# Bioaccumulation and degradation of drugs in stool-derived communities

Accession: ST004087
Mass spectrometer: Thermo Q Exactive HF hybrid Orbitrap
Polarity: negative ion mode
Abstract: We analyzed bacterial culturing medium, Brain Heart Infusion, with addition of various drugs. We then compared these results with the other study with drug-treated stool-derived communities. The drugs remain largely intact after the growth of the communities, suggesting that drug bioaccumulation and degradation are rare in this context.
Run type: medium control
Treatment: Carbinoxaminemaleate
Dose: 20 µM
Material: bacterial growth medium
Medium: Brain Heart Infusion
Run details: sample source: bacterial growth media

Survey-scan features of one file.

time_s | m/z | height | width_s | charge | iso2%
105 | 78.023 | 1.0e6 | 4 | - | -
105 | 512.158 | 7.5e5 | 3 | 1 | -
105 | 329.135 | 6.9e5 | 5 | 1 | -
105 | 155.082 | 6.1e5 | 4 | - | -
105 | 399.152 | 5.6e5 | 2 | - | -
105 | 200.070 | 2.8e5 | 3 | - | -
105 | 313.650 | 2.5e5 | 4 | - | -
105 | 433.134 | 2.2e5 | 2 | - | -
105 | 310.551 | 2.2e5 | 4 | - | -
105 | 453.072 | 2.1e5 | 2 | - | -
105 | 133.079 | 2.1e5 | 4 | - | -
105 | 127.050 | 2.0e5 | 3 | - | -
105 | 475.159 | 1.8e5 | 2 | - | -
105 | 116.544 | 1.7e5 | 2 | - | -
105 | 328.152 | 1.7e5 | 6 | - | -
105 | 355.020 | 1.5e5 | 2 | - | -
105 | 298.997 | 5.8e5 | 4 | - | -
105 | 458.146 | 5.6e5 | 3 | - | -
105 | 401.151 | 4.3e5 | 6 | - | -
105 | 540.177 | 3.2e5 | 3 | - | -
105 | 267.060 | 3.0e5 | 4 | - | -
105 | 426.244 | 2.4e5 | 9 | - | -
105 | 291.008 | 1.7e5 | 3 | - | -
105 | 116.542 | 1.7e5 | 3 | - | -
105 | 159.007 | 1.6e5 | 4 | - | -
105 | 407.018 | 1.5e5 | 5 | - | -
105 | 441.200 | 1.4e5 | 2 | - | -
105 | 412.089 | 1.4e5 | 4 | - | -
105 | 80.964 | 1.4e5 | 6 | - | -
105 | 595.285 | 1.4e5 | 4 | - | -
105 | 541.173 | 1.4e6 | 3 | 1 | -
105 | 321.109 | 9.3e5 | 3 | - | -
105 | 366.014 | 6.9e5 | 5 | 1 | -
105 | 411.225 | 6.9e5 | 5 | 1 | -
105 | 474.094 | 4.4e5 | 3 | - | -
105 | 526.227 | 4.0e5 | 3 | - | -
105 | 364.067 | 3.2e5 | 3 | - | -
105 | 263.104 | 2.5e5 | 4 | - | -
105 | 187.018 | 2.4e5 | 5 | - | -
105 | 201.034 | 2.2e5 | 5 | - | -
105 | 220.065 | 1.7e5 | 4 | - | -
105 | 128.959 | 1.7e5 | 11 | - | -
105 | 373.123 | 1.5e5 | 5 | - | -
105 | 167.001 | 1.4e5 | 3 | - | -
105 | 295.042 | 1.3e5 | 5 | - | -
106 | 291.099 | 9.0e5 | 3 | - | -
106 | 408.116 | 3.5e5 | 5 | - | -
106 | 412.020 | 3.3e5 | 5 | - | -
106 | 190.072 | 2.4e5 | 3 | - | -
106 | 425.143 | 1.6e5 | 5 | - | -
106 | 247.039 | 1.5e5 | 4 | - | -
106 | 251.051 | 1.4e5 | 2 | - | -
106 | 385.173 | 1.3e5 | 3 | - | -
106 | 328.188 | 9.6e5 | 6 | 1 | -
106 | 358.144 | 4.0e5 | 4 | - | -
106 | 349.076 | 2.2e5 | 6 | - | -
106 | 202.017 | 1.8e5 | 3 | - | -
106 | 314.136 | 1.8e5 | 6 | - | -
106 | 175.024 | 1.5e5 | 4 | - | -
106 | 290.034 | 1.5e5 | 5 | - | -
106 | 368.183 | 1.5e5 | 4 | - | -
106 | 192.033 | 1.4e5 | 9 | - | -
107 | 75.008 | 9.8e5 | 2 | - | -
107 | 362.092 | 4.0e5 | 5 | - | -
107 | 336.120 | 2.4e5 | 3 | - | -
107 | 428.142 | 2.3e5 | 3 | - | -
107 | 290.115 | 7.1e5 | 3 | 1 | -
107 | 356.121 | 4.8e5 | 5 | 1 | -
107 | 386.132 | 3.2e5 | 7 | - | -
107 | 158.045 | 2.4e5 | 6 | - | -
107 | 360.178 | 1.7e5 | 3 | - | -
107 | 405.115 | 1.7e5 | 3 | - | -
107 | 453.211 | 1.5e5 | 4 | - | -
108 | 348.178 | 4.1e5 | 3 | 1 | -
108 | 102.948 | 2.3e5 | 9 | - | -
108 | 362.193 | 1.6e5 | 2 | - | -
108 | 378.124 | 1.5e5 | 2 | - | -
108 | 319.078 | 6.7e5 | 4 | - | -
108 | 162.042 | 4.1e5 | 3 | - | -
108 | 204.051 | 2.3e5 | 3 | - | -
108 | 338.110 | 1.6e5 | 3 | - | -
108 | 311.098 | 1.5e5 | 4 | - | -
108 | 186.113 | 9.7e5 | 5 | 1 | -
108 | 350.143 | 2.7e5 | 3 | - | -
108 | 404.183 | 1.5e5 | 3 | 1 | -
108 | 188.933 | 1.4e5 | 7 | - | -
109 | 250.057 | 2.8e5 | 5 | - | -
109 | 309.101 | 2.3e5 | 3 | - | -
109 | 294.028 | 2.1e5 | 4 | - | -
109 | 280.067 | 2.1e5 | 3 | - | -
109 | 312.167 | 1.5e5 | 3 | - | -
109 | 211.083 | 1.4e5 | 3 | - | -
109 | 282.156 | 1.4e5 | 3 | - | -
109 | 165.078 | 5.6e5 | 3 | - | -
109 | 262.091 | 1.5e5 | 3 | - | -
110 | 146.938 | 1.2e6 | 33 | - | -
110 | 224.114 | 6.8e5 | 3 | 1 | -
110 | 254.124 | 2.3e5 | 3 | - | -
110 | 184.074 | 1.9e5 | 3 | - | -
110 | 143.045 | 9.7e5 | 4 | - | -
110 | 241.083 | 5.1e5 | 8 | 1 | -
110 | 245.078 | 4.9e5 | 4 | - | -
110 | 263.088 | 1.7e5 | 3 | - | -
111 | 425.241 | 9.8e5 | 9 | - | -
111 | 184.061 | 7.5e5 | 3 | 1 | -
111 | 197.056 | 2.2e5 | 4 | - | -
111 | 169.061 | 1.7e5 | 4 | - | -
111 | 313.114 | 3.2e5 | 3 | - | -
111 | 174.933 | 2.8e5 | 5 | - | -
111 | 261.088 | 2.6e5 | 4 | - | -
111 | 298.054 | 1.5e5 | 2 | - | -
111 | 600.250 | 1.4e6 | 8 | 1 | -
111 | 119.034 | 8.1e5 | 12 | 1 | -
111 | 745.358 | 7.4e5 | 4 | 1 | 12
111 | 255.072 | 5.9e5 | 3 | 1 | -
111 | 99.044 | 4.1e5 | 4 | - | -
111 | 215.049 | 4.0e5 | 3 | - | -
111 | 245.114 | 2.7e5 | 4 | - | -
111 | 485.262 | 1.7e5 | 3 | - | -
111 | 467.251 | 1.6e5 | 3 | - | -
111 | 494.201 | 1.4e5 | 3 | - | -
112 | 101.024 | 7.7e5 | 12 | - | -
112 | 229.119 | 4.4e5 | 9 | - | -
112 | 275.039 | 4.0e5 | 3 | - | -
112 | 200.056 | 3.5e5 | 4 | - | -
112 | 124.040 | 2.7e5 | 30 | - | -
112 | 154.062 | 1.6e5 | 3 | - | -
112 | 508.278 | 1.5e5 | 4 | - | -
112 | 263.058 | 1.3e5 | 4 | - | -
112 | 173.104 | 1.3e5 | 11 | - | -
112 | 68.995 | 9.2e5 | 9 | - | -
112 | 209.104 | 2.0e5 | 3 | - | -
112 | 101.004 | 1.4e5 | 5 | - | -
113 | 602.253 | 1.4e5 | 8 | - | -
113 | 338.172 | 1.4e6 | 7 | 1 | -
113 | 191.001 | 1.0e6 | 4 | - | -
113 | 389.157 | 5.9e5 | 6 | 1 | -
113 | 348.133 | 3.1e5 | 5 | - | -
113 | 375.152 | 2.8e5 | 4 | - | -
113 | 338.100 | 1.9e5 | 3 | - | -
113 | 455.168 | 1.3e5 | 5 | - | -
114 | 164.057 | 6.0e5 | 3 | - | -
114 | 209.049 | 4.7e5 | 3 | - | -
114 | 389.097 | 4.6e5 | 4 | - | -
114 | 588.269 | 4.4e5 | 3 | - | -
114 | 426.150 | 4.1e5 | 5 | - | -
114 | 551.216 | 3.5e5 | 3 | 1 | -
114 | 135.970 | 1.7e5 | 11 | - | -
114 | 419.113 | 1.6e5 | 3 | - | -
114 | 376.224 | 1.4e5 | 5 | - | -
114 | 152.057 | 1.5e6 | 3 | 1 | -
114 | 356.256 | 1.0e6 | 4 | 1 | -
114 | 124.062 | 7.6e5 | 3 | - | -
114 | 519.210 | 3.8e5 | 3 | 1 | -
114 | 514.198 | 1.4e5 | 3 | - | -
114 | 350.130 | 1.3e5 | 4 | - | -
114 | 336.120 | 1.0e6 | 3 | 1 | -
114 | 231.044 | 9.2e5 | 10 | 1 | -
114 | 566.283 | 2.7e5 | 4 | - | -
114 | 303.120 | 1.7e5 | 6 | - | -
115 | 361.162 | 7.9e5 | 5 | - | -
115 | 228.101 | 7.4e5 | 4 | - | -
115 | 518.226 | 6.4e5 | 3 | 1 | -
115 | 441.199 | 3.4e5 | 4 | 1 | -
115 | 327.029 | 3.3e5 | 6 | - | -
115 | 311.065 | 2.6e5 | 6 | - | -
115 | 82.953 | 2.4e5 | 10 | - | -
115 | 584.367 | 2.2e5 | 4 | - | -
115 | 265.066 | 2.2e5 | 3 | - | -
115 | 589.273 | 1.7e5 | 3 | - | -
115 | 459.156 | 1.6e5 | 6 | - | -
115 | 273.109 | 1.5e5 | 3 | - | -
115 | 263.081 | 1.2e6 | 5 | 1 | 27
115 | 188.092 | 6.7e5 | 7 | 1 | -
115 | 427.137 | 5.3e5 | 2 | - | -
115 | 271.145 | 4.1e5 | 3 | - | -
115 | 175.024 | 3.9e5 | 10 | - | -
115 | 113.803 | 2.5e5 | 3 | - | -
115 | 477.197 | 2.4e5 | 3 | - | -
115 | 113.806 | 1.9e5 | 3 | - | -
115 | 271.111 | 1.8e5 | 4 | - | -
115 | 351.093 | 1.7e5 | 4 | - | -
115 | 228.069 | 1.7e5 | 6 | - | -
115 | 479.062 | 1.6e5 | 2 | - | -
115 | 402.152 | 1.6e5 | 4 | - | -
115 | 430.183 | 1.6e5 | 5 | - | -
115 | 401.119 | 1.5e5 | 3 | - | -
115 | 370.198 | 1.5e5 | 5 | - | -
115 | 226.145 | 1.5e5 | 5 | - | -
115 | 373.103 | 1.4e5 | 5 | - | -
115 | 323.106 | 1.3e5 | 5 | - | -
116 | 265.019 | 1.2e6 | 3 | - | -
116 | 152.023 | 7.6e5 | 3 | - | -
116 | 429.145 | 6.7e5 | 3 | 1 | -
116 | 172.097 | 6.2e5 | 4 | - | -
116 | 303.060 | 4.6e5 | 2 | - | -
116 | 132.056 | 4.3e5 | 3 | - | -
116 | 353.068 | 4.0e5 | 2 | - | -
116 | 425.205 | 3.6e5 | 3 | - | -
116 | 108.019 | 3.6e5 | 3 | - | -
